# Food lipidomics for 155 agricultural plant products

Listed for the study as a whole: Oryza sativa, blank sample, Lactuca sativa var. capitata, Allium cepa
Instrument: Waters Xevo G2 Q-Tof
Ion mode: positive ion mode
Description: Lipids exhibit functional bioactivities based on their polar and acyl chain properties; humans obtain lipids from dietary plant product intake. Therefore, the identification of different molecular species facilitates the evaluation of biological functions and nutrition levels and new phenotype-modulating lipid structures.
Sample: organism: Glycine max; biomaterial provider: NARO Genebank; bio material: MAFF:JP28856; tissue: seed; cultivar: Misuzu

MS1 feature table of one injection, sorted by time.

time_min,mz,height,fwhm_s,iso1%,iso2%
3.01,896.780,6.5e2,3,-,-
3.02,814.532,9.2e2,3,-,-
3.02,187.095,8.5e2,7,-,-
3.02,849.498,7.4e2,2,-,-
3.02,153.096,6.8e2,2,-,-
3.02,215.127,6.1e2,3,-,-
3.03,183.103,1.9e3,52,-,-
3.03,407.316,1.1e3,2,-,-
3.03,850.552,1.0e3,2,-,-
3.03,144.984,9.8e2,17,-,-
3.03,874.777,7.3e2,1,-,-
3.03,304.172,6.3e2,7,-,-
3.03,218.139,5.9e2,6,-,-
3.03,129.102,9.1e2,5,-,-
3.03,260.153,8.4e2,6,-,-
3.03,241.144,8.0e2,2,-,-
3.03,253.182,7.3e2,4,-,-
3.03,770.505,7.1e2,7,-,-
3.03,900.801,6.8e2,2,-,-
3.03,171.101,6.3e2,3,-,-
3.04,384.344,1.1e3,2,-,-
3.04,833.507,1.0e3,2,-,-
3.04,199.096,8.4e2,7,-,-
3.04,185.084,7.2e2,1,-,-
3.04,871.508,7.0e2,2,-,-
3.04,179.107,6.8e2,8,-,-
3.04,151.099,6.5e2,8,-,-
3.04,195.133,6.5e2,2,-,-
3.04,237.147,5.7e2,5,-,-
3.04,814.548,1.5e3,3,-,-
3.04,851.536,1.0e3,2,-,-
3.04,773.534,5.7e2,2,-,-
3.04,237.165,6.4e2,1,-,-
3.05,849.512,1.4e3,3,-,-
3.05,255.160,1.0e3,15,-,-
3.05,736.488,9.4e2,6,-,-
3.05,209.116,7.7e2,2,-,-
3.05,800.573,6.9e2,2,-,-
3.05,754.492,1.4e3,2,-,-
3.05,267.152,1.4e3,3,-,-
3.05,799.544,1.1e3,2,-,-
3.05,201.114,1.1e3,7,-,-
3.05,253.141,8.7e2,1,-,-
3.05,195.103,6.8e2,14,-,-
3.05,736.495,5.9e2,3,-,-
3.06,311.294,9.4e2,2,-,-
3.06,155.110,9.1e2,8,-,-
3.06,875.525,8.0e2,2,-,-
3.06,139.046,7.3e2,7,-,-
3.06,245.139,6.3e2,3,-,-
3.07,799.562,1.7e3,6,-,-
3.07,794.546,1.2e3,2,-,-
3.07,714.498,6.5e2,6,-,-
3.07,209.079,5.9e2,2,-,-
3.07,772.542,5.8e2,3,-,-
3.07,171.150,1.1e3,14,-,-
3.07,260.144,9.4e2,2,-,-
3.07,318.191,8.5e2,5,-,-
3.07,255.122,7.7e2,2,-,-
3.07,193.123,7.4e2,4,-,-
3.07,151.096,6.5e2,5,-,-
3.08,213.116,9.4e2,3,-,-
3.08,262.165,7.7e2,3,-,-
3.08,873.519,6.3e2,2,-,-
3.08,253.145,1.0e3,26,-,-
3.08,833.528,7.8e2,3,-,-
3.08,419.322,7.0e2,2,-,-
3.08,381.349,2.2e3,3,-,-
3.08,167.109,1.2e3,7,-,-
3.08,599.369,9.7e2,3,-,-
3.08,171.104,9.4e2,4,-,-
3.08,153.093,8.8e2,9,-,-
3.08,197.118,8.4e2,15,-,-
3.08,1143.793,8.3e2,3,-,-
3.09,599.378,1.5e3,3,-,-
3.09,205.087,9.8e2,26,-,-
3.10,190.956,1.6e3,6,-,-
3.10,794.520,9.8e2,4,-,-
3.10,427.359,8.1e2,4,-,-
3.10,225.109,7.5e2,3,-,-
3.10,269.141,7.4e2,6,-,-
3.10,898.785,6.8e2,7,-,-
3.11,211.134,1.7e3,46,-,-
3.11,155.102,8.7e2,4,-,-
3.12,251.133,6.8e2,7,-,-
3.13,260.149,1.3e3,26,-,-
3.13,229.143,1.1e3,54,-,-
3.13,185.121,8.1e2,10,-,-
3.13,166.957,6.8e2,6,-,-
3.13,211.095,6.6e2,8,-,-
3.14,780.559,1.8e3,6,-,-
3.14,726.488,1.5e3,6,-,-
3.14,742.500,1.5e3,8,-,-
3.14,760.518,1.1e3,9,-,-
3.14,227.202,9.7e2,12,-,-
3.14,900.795,5.6e2,8,-,-
3.15,820.538,1.8e3,7,60,-
3.15,725.473,1.1e3,13,-,-
3.15,338.339,6.0e2,7,-,-
3.15,896.762,5.8e2,10,-,-
3.17,788.540,9.4e2,5,-,-
3.17,390.781,7.9e2,8,-,-
3.17,111.083,6.8e2,7,-,-
3.17,285.175,6.1e2,11,-,-
3.19,478.348,1.3e3,3,-,-
3.19,773.539,1.1e3,8,-,-
3.19,288.178,6.2e2,7,-,-
3.21,209.083,1.1e3,9,-,-
3.21,209.117,8.4e2,29,-,-
3.21,255.196,5.8e2,10,-,-
3.23,664.518,1.1e3,12,29,-
3.23,778.500,1.0e3,4,-,-
3.25,772.521,2.0e3,4,-,-
3.25,756.512,1.9e3,8,-,-
3.25,187.098,5.9e2,15,-,-
3.26,251.185,1.1e3,23,-,-
3.26,134.119,1.0e3,6,-,-
3.26,755.505,8.5e2,4,-,-
3.26,195.120,5.9e2,5,-,-
3.26,235.136,5.7e2,9,-,-
3.28,613.383,1.3e3,4,-,-
3.28,388.346,9.4e2,8,-,-
3.28,101.062,8.7e2,10,-,-
3.28,185.118,8.1e2,46,-,-
3.28,524.392,7.9e2,12,-,-
3.28,422.330,7.7e2,4,-,-
3.29,598.409,1.7e3,3,-,-
3.29,436.332,1.4e3,6,-,-
3.29,139.080,8.2e2,8,-,-
3.29,288.182,6.9e2,11,-,-
3.29,144.982,1.3e3,8,-,-
3.29,157.087,1.3e3,28,-,-
3.30,701.479,8.0e2,3,-,-
3.32,727.497,1.4e3,3,-,-
3.32,856.512,9.8e2,5,-,-
3.32,141.093,9.6e2,6,-,-
3.32,151.099,6.6e2,27,-,-
3.32,201.106,6.5e2,9,-,-
3.32,193.129,6.0e2,10,-,-
3.32,838.561,5.9e2,4,-,-
3.33,147.933,1.8e3,67,-,-
3.33,201.117,1.1e3,16,-,-
3.33,213.150,7.5e2,25,-,-
3.33,818.573,6.0e2,5,-,-
3.35,896.780,1.1e3,5,-,-
3.35,167.109,8.6e2,17,-,-
3.35,900.799,6.5e2,6,-,-
3.38,666.529,2.2e3,11,-,-
3.38,777.562,1.1e3,9,-,-
3.38,280.165,7.6e2,16,-,-
3.38,115.078,7.3e2,10,-,-
3.42,396.382,1.9e3,11,-,-
3.42,896.747,1.4e3,8,-,-
3.42,748.512,9.9e2,7,-,-
3.42,227.199,5.9e2,13,-,-
3.42,274.169,5.9e2,15,-,-
3.42,253.183,5.8e2,12,-,-
3.42,820.528,5.7e2,11,-,-
3.44,193.122,7.2e2,21,-,-
3.47,990.710,1.1e3,12,-,-
3.47,246.172,8.3e2,32,-,-
3.47,872.759,7.3e2,11,45,-
3.47,899.776,7.1e2,21,-,-
3.47,139.052,7.0e2,20,-,-
3.47,179.107,6.0e2,27,-,-
3.47,139.076,5.7e2,23,-,-
3.51,293.173,8.8e2,14,-,-
3.51,478.365,7.5e2,19,-,-
3.54,972.717,1.1e3,7,-,-
3.54,237.174,8.8e2,13,-,-
3.54,668.535,7.5e2,17,-,-
3.54,275.166,7.3e2,15,-,-
3.54,973.707,6.4e2,11,-,-
3.54,778.523,5.8e2,18,-,-
3.54,464.369,5.7e2,10,-,-
3.56,228.198,1.6e3,46,-,-
3.56,702.501,1.6e3,6,-,-
3.56,477.368,1.2e3,16,-,-
3.56,211.096,8.0e2,24,-,-
3.56,457.266,7.2e2,8,-,-
3.56,225.151,7.0e2,13,-,-
3.58,441.299,1.2e3,8,-,-
3.58,197.116,9.2e2,30,-,-
3.58,129.097,5.9e2,16,-,-
3.58,288.180,5.7e2,26,-,-
3.60,830.540,2.2e3,12,-,-
3.60,976.736,2.1e3,22,52,-
3.60,416.371,2.1e3,14,-,-
3.60,251.180,1.5e3,12,-,-
3.60,195.129,1.4e3,21,-,-
3.60,171.148,1.2e3,18,-,-
3.60,255.158,1.1e3,34,-,-
3.60,552.426,9.4e2,11,-,-
3.63,199.171,7.4e2,16,-,-
3.63,417.381,7.0e2,8,-,-
3.63,978.717,7.0e2,10,-,-
3.67,974.726,1.6e3,25,48,-
3.67,190.959,1.6e3,62,-,-
3.67,954.701,1.5e3,11,-,-
3.67,772.543,1.3e3,12,-,-
3.67,271.155,8.7e2,18,-,-
3.67,832.554,6.6e2,17,-,-
3.67,955.717,6.2e2,14,-,-
3.67,167.036,6.1e2,13,-,-
3.71,798.559,2.2e3,10,-,-
3.71,488.392,2.0e3,14,-,-
3.71,978.758,1.7e3,12,-,-
3.71,155.109,9.7e2,44,-,-
3.71,974.712,8.3e2,23,96,-
3.71,898.781,7.3e2,24,75,-
3.74,433.333,2.1e3,12,-,-
3.74,806.537,1.1e3,12,-,-
3.74,979.744,7.7e2,8,-,-
3.74,201.112,6.5e2,10,-,-
3.74,877.784,5.8e2,15,-,-
3.77,864.546,1.4e3,12,-,-
3.77,187.095,6.4e2,14,-,-
3.77,785.521,6.1e2,18,-,-
3.80,799.548,1.8e3,14,-,-
3.80,857.508,1.3e3,10,-,-
3.80,715.496,8.3e2,14,-,-
3.87,779.525,1.2e3,10,-,-
3.91,631.492,1.1e3,8,-,-
3.91,850.541,8.5e2,14,-,-
3.94,900.793,1.0e3,10,-,-
4.04,805.549,1.6e3,17,-,-
4.04,785.354,6.9e2,16,-,-
4.08,794.552,1.8e3,15,-,-
4.22,184.075,1.6e3,12,-,-
4.25,812.572,6.4e2,8,-,-
4.29,806.560,2.2e3,12,44,-
4.36,188.955,9.4e2,20,-,-
4.36,965.780,8.3e2,18,-,-
4.36,739.501,7.4e2,14,-,-
4.36,371.316,6.8e2,24,-,-
4.39,959.726,1.0e3,12,-,-
4.42,983.770,1.9e3,12,41,-
4.42,652.542,1.7e3,10,-,-
4.42,427.377,1.6e3,61,-,-
4.42,822.531,7.0e2,12,-,-
4.46,228.195,1.1e3,18,-,-
4.46,399.346,9.5e2,31,-,-
4.46,957.731,7.5e2,37,-,-
4.46,269.244,6.8e2,18,-,-
4.46,193.146,5.9e2,22,-,-
4.46,171.102,5.9e2,20,-,-
4.49,279.158,1.9e3,18,-,-
4.49,169.085,1.2e3,12,-,-
4.49,874.789,7.0e2,12,-,-
4.49,253.142,5.8e2,28,-,-
4.49,167.106,5.7e2,24,-,-
4.52,814.603,2.1e3,10,-,-
4.52,982.744,1.2e3,12,-,-
4.52,990.790,1.1e3,10,-,-
4.52,981.748,1.1e3,12,-,-
4.52,714.497,8.6e2,20,-,-
4.52,213.113,6.2e2,30,-,-
4.52,195.138,5.7e2,20,-,-
4.56,892.711,9.1e2,10,-,-
4.56,909.712,9.0e2,14,-,-
4.56,157.086,7.1e2,23,-,-
4.56,976.733,5.7e2,22,-,-
4.59,741.524,1.3e3,14,-,-
4.59,123.083,7.1e2,16,-,-
4.65,787.047,8.8e2,7,-,-
4.65,117.089,6.7e2,15,-,-
4.68,825.559,1.3e3,9,-,-
4.68,691.507,7.8e2,10,-,-
4.68,694.554,7.3e2,12,-,-
4.68,171.104,6.6e2,18,-,-
4.68,989.775,6.4e2,15,-,-
4.72,956.720,2.2e3,14,-,-
4.72,279.164,1.7e3,12,-,-
4.72,190.954,1.3e3,18,-,-
4.72,871.675,1.3e3,8,-,-
4.72,728.524,8.0e2,14,-,-
4.72,193.142,6.7e2,18,-,-
4.75,748.603,1.1e3,10,-,-
4.75,229.146,9.1e2,14,-,-
4.75,371.312,8.8e2,39,-,-
4.75,987.796,7.7e2,9,-,-
4.79,958.730,2.1e3,11,-,-
4.79,771.560,1.9e3,15,-,-
4.79,445.367,1.1e3,8,-,-
4.79,934.740,9.9e2,12,-,-
4.79,965.770,7.7e2,17,-,-
4.79,886.699,5.9e2,17,-,-
4.82,392.279,1.9e3,22,-,-
4.82,582.511,1.5e3,7,-,-
4.82,983.763,1.5e3,12,55,-
4.82,951.723,1.4e3,17,-,-
4.82,188.960,1.2e3,61,-,-
4.82,129.103,8.6e2,13,-,-
4.82,167.109,8.5e2,11,-,-
4.82,885.709,7.9e2,13,-,-
4.82,255.161,6.9e2,21,-,-
4.82,690.501,6.0e2,16,-,-
4.85,960.754,1.8e3,13,-,-
4.85,228.196,1.7e3,47,-,-
4.85,251.186,1.2e3,53,-,-
4.85,801.633,1.0e3,15,-,-
4.85,957.746,8.1e2,15,-,-
4.85,225.113,6.6e2,64,-,-
4.85,318.190,6.2e2,14,-,-
4.85,141.090,5.8e2,30,-,-
4.87,922.735,1.9e3,10,-,-
4.87,952.713,1.3e3,14,48,-
4.87,964.683,1.3e3,11,-,-
4.87,269.141,5.7e2,6,-,-
4.89,157.088,6.9e2,89,-,-
4.89,271.154,6.9e2,20,-,-
4.89,730.526,6.0e2,17,-,-
4.89,199.174,5.8e2,28,-,-
4.89,756.560,5.7e2,21,-,-
4.91,227.129,2.0e3,100,-,-
4.91,776.612,1.4e3,4,39,-
4.91,714.509,1.3e3,25,-,-
4.91,990.793,9.1e2,15,-,-
4.92,811.600,1.2e3,5,-,-
4.92,171.098,7.7e2,22,-,-
4.92,201.112,6.9e2,11,-,-
4.94,810.574,2.0e3,10,-,-
4.94,169.087,1.7e3,82,-,-
4.94,986.762,1.7e3,11,-,-
4.94,629.457,1.5e3,8,-,-
4.94,948.672,1.4e3,5,-,-
4.94,813.629,9.5e2,5,-,-
4.94,193.147,8.7e2,18,-,-
4.94,968.773,8.3e2,9,-,-
4.94,891.705,8.3e2,15,-,-
4.94,429.373,7.2e2,21,-,-
4.94,239.166,6.4e2,22,-,-
4.96,147.931,1.9e3,88,-,-
4.96,931.721,1.6e3,7,-,-
4.96,965.684,1.5e3,15,-,-
4.96,211.134,1.2e3,19,-,-
4.96,185.115,9.9e2,15,-,-
5.00,950.704,1.8e3,17,-,-
5.00,842.586,1.2e3,23,45,-
5.00,193.141,7.9e2,21,-,-
5.00,444.394,7.9e2,11,-,-
5.00,213.115,7.6e2,30,-,-
5.00,716.512,6.9e2,12,-,-
5.00,712.489,6.8e2,42,-,-
5.00,696.570,5.7e2,13,-,-
5.03,960.728,1.2e3,19,-,-
5.03,949.806,1.0e3,14,-,-
5.03,954.715,7.5e2,11,-,-
5.03,209.120,6.0e2,22,-,-
5.07,905.686,1.6e3,10,-,-
5.07,195.120,9.0e2,25,-,-
5.10,889.693,1.0e3,10,-,-
5.10,239.126,7.1e2,37,-,-
5.13,941.711,1.9e3,27,-,-
5.13,205.085,1.2e3,13,-,-
5.13,968.718,7.9e2,21,-,-
5.13,623.546,6.8e2,13,-,-
5.13,139.050,5.7e2,17,-,-
5.16,933.730,2.0e3,11,-,-
5.16,917.727,1.1e3,15,-,-
5.16,780.553,1.0e3,15,74,-
5.16,939.670,8.2e2,13,-,-
5.16,195.126,7.6e2,7,-,-
5.16,970.807,5.9e2,11,-,-
5.16,444.408,5.8e2,7,-,-
5.19,933.714,2.1e3,15,-,-
5.19,927.654,1.6e3,7,-,-
5.19,943.641,1.3e3,9,73,-
5.19,183.101,1.3e3,63,-,-
5.19,987.802,8.7e2,21,-,-
5.19,205.090,6.9e2,19,-,-
5.22,714.500,2.0e3,21,-,-
5.22,964.718,1.5e3,9,-,-
5.22,932.722,9.2e2,25,-,-
5.22,399.341,8.6e2,19,-,-
5.22,893.711,8.1e2,32,-,-
5.22,280.163,7.7e2,11,-,-
5.22,988.785,7.4e2,17,-,-
5.22,288.182,7.3e2,54,-,-
5.22,866.579,6.8e2,17,-,-
5.22,894.741,6.5e2,24,-,-
5.25,170.129,1.9e3,49,-,-
5.25,420.317,1.2e3,63,-,-
5.25,780.535,7.1e2,13,-,-
5.25,255.157,7.1e2,19,-,-
5.25,123.082,7.0e2,19,-,-
5.25,101.061,6.2e2,16,-,-
5.25,215.123,5.8e2,13,-,-
5.28,188.957,1.5e3,21,-,-
5.28,121.123,1.5e3,64,-,-
5.28,966.721,9.6e2,11,-,-
5.28,260.150,7.8e2,19,-,-
5.31,895.735,9.1e2,21,-,-
5.34,1036.748,1.9e3,12,-,-
5.34,938.739,1.8e3,17,-,-
5.34,967.705,1.5e3,15,-,-
5.34,954.766,1.3e3,12,-,-
5.34,991.746,1.1e3,12,-,-
5.34,842.661,1.0e3,11,-,-
5.34,939.727,9.6e2,19,-,-
